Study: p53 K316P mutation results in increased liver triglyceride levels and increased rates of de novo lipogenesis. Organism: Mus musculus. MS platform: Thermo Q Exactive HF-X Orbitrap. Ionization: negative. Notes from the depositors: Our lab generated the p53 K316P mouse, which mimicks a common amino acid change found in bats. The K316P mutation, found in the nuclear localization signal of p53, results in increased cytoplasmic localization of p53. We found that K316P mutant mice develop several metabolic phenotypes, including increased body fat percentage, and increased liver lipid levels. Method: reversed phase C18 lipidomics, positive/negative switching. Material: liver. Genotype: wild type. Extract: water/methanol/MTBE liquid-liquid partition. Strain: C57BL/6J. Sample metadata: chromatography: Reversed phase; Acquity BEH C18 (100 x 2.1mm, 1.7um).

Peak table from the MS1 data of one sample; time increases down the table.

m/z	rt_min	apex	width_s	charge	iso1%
421.227	9.57	8.0e5	5	-	-
721.483	9.70	1.5e6	12	-	-
283.264	10.06	1.4e6	18	-	-
810.118	10.06	1.1e6	10	-	-
1492.041	10.10	1.4e6	5	-	-
799.549	10.12	9.1e5	7	-	-
309.174	10.12	8.2e5	5	-	-
311.169	10.15	8.4e5	9	-	-
339.200	10.17	8.5e5	9	-	-
701.562	10.19	1.3e6	6	-	-
257.021	10.19	1.3e6	26	-	-
699.498	10.19	1.2e6	15	-	-
1670.133	10.23	1.1e6	10	-	-
1668.124	10.23	1.1e6	9	-	-
895.583	10.23	9.0e5	8	-	-
1090.753	10.23	8.7e5	11	-	-
862.606	10.23	5.5e5	10	-	-
508.341	10.25	1.0e6	5	-	-
1661.156	10.25	1.0e6	6	-	-
786.567	10.25	8.6e5	5	-	-
1719.147	10.27	1.1e6	8	1	103
866.078	10.27	9.2e5	16	-	-
1669.128	10.29	1.3e6	11	-	-
1595.124	10.29	6.5e5	6	-	-
436.284	10.31	1.4e6	6	-	-
871.571	10.31	1.1e6	6	-	-
1506.077	10.33	1.4e6	6	-	-
1534.104	10.33	1.0e6	6	-	-
1502.062	10.33	1.0e6	5	-	-
1510.090	10.33	7.6e5	5	-	-
311.169	10.33	6.0e5	5	-	-
728.561	10.35	1.3e6	6	1	53
309.174	10.35	5.5e5	5	-	-
1478.875	10.38	1.2e6	5	1	83
866.593	10.40	9.5e5	5	-	-
1639.166	10.42	1.4e6	12	-	-
1613.157	10.44	1.2e6	10	-	-
255.233	10.48	1.4e6	8	-	-
462.300	10.70	1.3e6	11	-	-
1545.106	10.78	7.6e5	9	-	-
732.558	10.80	1.4e6	5	-	-
1622.135	10.80	1.3e6	6	1	72
1500.104	10.80	7.6e5	8	-	-
826.562	10.82	1.5e6	23	-	-
838.599	10.82	1.2e6	5	-	-
717.594	10.87	1.4e6	5	-	-
1549.108	10.87	1.3e6	21	-	-
699.498	10.87	7.0e5	25	-	-
866.630	10.89	1.0e6	5	-	-
764.524	10.89	1.0e6	29	-	-
1489.146	10.91	1.4e6	5	-	-
701.514	10.91	1.3e6	12	1	45
671.467	10.93	9.4e5	44	1	50
1558.087	10.93	9.3e5	9	1	80
754.568	10.93	8.8e5	5	-	-
827.566	10.93	7.8e5	19	-	-
682.043	10.93	3.7e5	13	-	-
898.583	10.93	3.2e5	8	-	-
1593.167	10.95	1.1e6	12	-	-
738.509	10.95	9.5e5	21	-	-
828.577	10.95	6.9e5	29	-	-
1184.832	10.95	4.2e5	12	-	-
826.514	10.95	3.5e5	9	-	-
722.515	10.95	2.4e5	12	-	-
305.249	10.97	1.0e6	7	-	-
1486.899	10.97	8.8e5	5	1	63
912.596	10.97	8.5e5	5	-	-
765.528	10.97	6.7e5	14	-	-
724.501	10.97	4.8e5	18	1	62
1546.118	10.99	1.1e6	6	1	88
1522.863	10.99	9.6e5	5	1	83
1589.167	10.99	9.1e5	10	-	-
807.574	10.99	9.1e5	4	-	-
1615.186	10.99	3.5e5	9	-	-
297.153	10.99	3.1e5	10	-	-
540.089	10.99	2.7e5	9	-	-
303.233	11.02	1.4e6	7	-	-
464.315	11.02	1.2e6	5	-	-
1572.099	11.02	5.7e5	5	1	119
1585.101	11.02	4.2e5	8	-	-
862.612	11.04	1.1e6	10	-	-
1542.082	11.04	1.0e6	7	1	87
1495.095	11.04	8.1e5	5	-	-
1508.108	11.04	4.5e5	5	-	-
863.526	11.04	4.2e5	10	-	-
266.152	11.04	3.8e5	13	-	-
473.283	11.04	3.4e5	10	-	-
674.515	11.06	1.3e6	5	1	34
814.560	11.06	8.6e5	18	-	-
673.483	11.06	8.5e5	52	-	-
756.593	11.06	7.8e5	7	1	74
762.508	11.10	1.3e6	47	1	65
1538.152	11.10	1.1e6	9	1	102
862.606	11.10	8.4e5	12	-	-
841.577	11.10	2.5e5	7	-	-
1580.162	11.13	1.4e6	6	1	91
1590.166	11.13	1.2e6	5	1	76
1657.198	11.13	9.5e5	5	-	-
865.581	11.13	8.1e5	9	-	-
1576.146	11.13	7.1e5	8	1	78
934.654	11.13	6.2e5	5	-	-
786.603	11.13	6.0e5	6	-	-
1604.169	11.13	5.3e5	12	-	-
1659.225	11.13	4.7e5	9	-	-
580.050	11.13	4.1e5	21	-	-
337.206	11.13	3.0e5	8	-	-
1555.150	11.15	1.4e6	8	-	-
874.581	11.15	1.2e6	5	-	-
1514.152	11.15	1.2e6	8	1	111
218.738	11.15	1.1e6	17	-	-
950.612	11.15	1.1e6	8	1	47
1530.148	11.15	1.1e6	8	1	73
1696.247	11.15	6.2e5	5	1	140
677.983	11.15	5.8e5	54	-	-
852.576	11.15	4.9e5	31	-	-
299.069	11.15	4.5e5	48	-	-
1564.162	11.15	4.3e5	8	-	-
1565.963	11.15	3.2e5	10	-	-
1688.206	11.17	1.3e6	7	1	96
765.564	11.17	1.2e6	7	-	-
281.249	11.17	8.3e5	7	-	-
1663.195	11.17	8.0e5	5	-	-
674.485	11.17	3.4e5	8	-	-
266.987	11.17	2.3e5	24	-	-
849.598	11.19	9.4e5	12	1	57
825.620	11.21	1.1e6	8	-	-
886.643	11.21	8.9e5	10	-	-
1685.243	11.21	6.3e5	8	1	100
1561.200	11.21	4.3e5	11	-	-
303.027	11.21	4.3e5	29	-	-
890.630	11.23	1.1e6	5	1	70
1591.246	11.23	9.6e5	9	1	136
1799.118	11.23	7.4e5	12	-	-
1712.261	11.23	5.8e5	7	-	-
1699.254	11.23	4.3e5	7	-	-
1640.310	11.26	1.3e6	5	1	96
564.537	11.26	1.1e6	7	-	-
793.601	11.26	5.2e5	12	-	-
1578.208	11.26	3.6e5	11	-	-
1537.204	11.26	3.5e5	5	-	-
1551.185	11.26	3.4e5	12	-	-
783.575	11.28	1.1e6	7	-	-
848.595	11.28	1.1e6	7	-	-
875.616	11.28	5.9e5	11	-	-
876.621	11.28	5.4e5	7	-	-
662.574	11.28	4.8e5	9	-	-
819.617	11.28	4.3e5	16	-	-
873.670	11.28	3.7e5	7	-	-
1211.753	11.28	3.7e5	8	-	-
724.502	11.28	3.0e5	16	-	-
1605.240	11.30	1.2e6	7	1	95
636.559	11.30	1.1e6	5	-	-
1503.186	11.30	9.0e5	4	1	65
590.553	11.30	6.2e5	4	-	-
642.585	11.30	5.2e5	5	-	-
1585.197	11.30	4.5e5	12	-	-
866.590	11.30	4.2e5	43	-	-
473.283	11.30	3.5e5	11	-	-
1265.812	11.32	1.4e6	5	1	66
1558.179	11.32	1.4e6	7	1	104
1529.205	11.32	9.4e5	7	1	109
1677.190	11.32	6.2e5	7	-	-
863.510	11.32	4.6e5	15	-	-
303.233	11.32	4.5e5	7	-	-
581.527	11.32	4.0e5	21	-	-
1532.165	11.32	4.0e5	7	1	77
291.988	11.32	3.8e5	35	-	-
508.341	11.32	2.8e5	5	-	-
1597.190	11.32	2.7e5	5	-	-
1562.115	11.34	1.3e6	5	1	108
1612.127	11.34	1.1e6	5	1	98
855.597	11.34	1.0e6	27	1	79
1566.144	11.34	7.7e5	8	-	-
930.548	11.34	7.2e5	7	-	-
1512.104	11.34	5.8e5	5	1	68
939.496	11.34	5.1e5	5	-	-
786.531	11.34	4.7e5	12	-	-
852.530	11.34	4.6e5	5	-	-
1626.168	11.34	4.1e5	5	1	56
311.296	11.34	3.6e5	7	-	-
1615.146	11.34	3.3e5	5	-	-
674.486	11.34	2.8e5	28	-	-
695.547	11.34	2.8e5	19	-	-
281.249	11.34	2.6e5	7	-	-
780.637	11.37	1.0e6	9	1	64
826.643	11.37	9.5e5	11	-	-
908.640	11.37	8.6e5	7	1	61
1516.131	11.37	4.0e5	8	1	87
880.534	11.37	3.8e5	5	-	-
698.551	11.39	6.6e5	5	-	-
714.545	11.39	3.6e5	7	-	-
1538.115	11.39	3.3e5	8	-	-
898.583	11.39	2.0e5	19	-	-
842.630	11.41	1.0e6	5	-	-
817.615	11.41	4.2e5	8	-	-
736.568	11.41	3.5e5	9	-	-
755.582	11.41	2.8e5	7	-	-
860.540	11.41	2.6e5	8	1	83
497.096	11.41	2.4e5	20	-	-
870.566	11.43	1.2e6	5	1	57
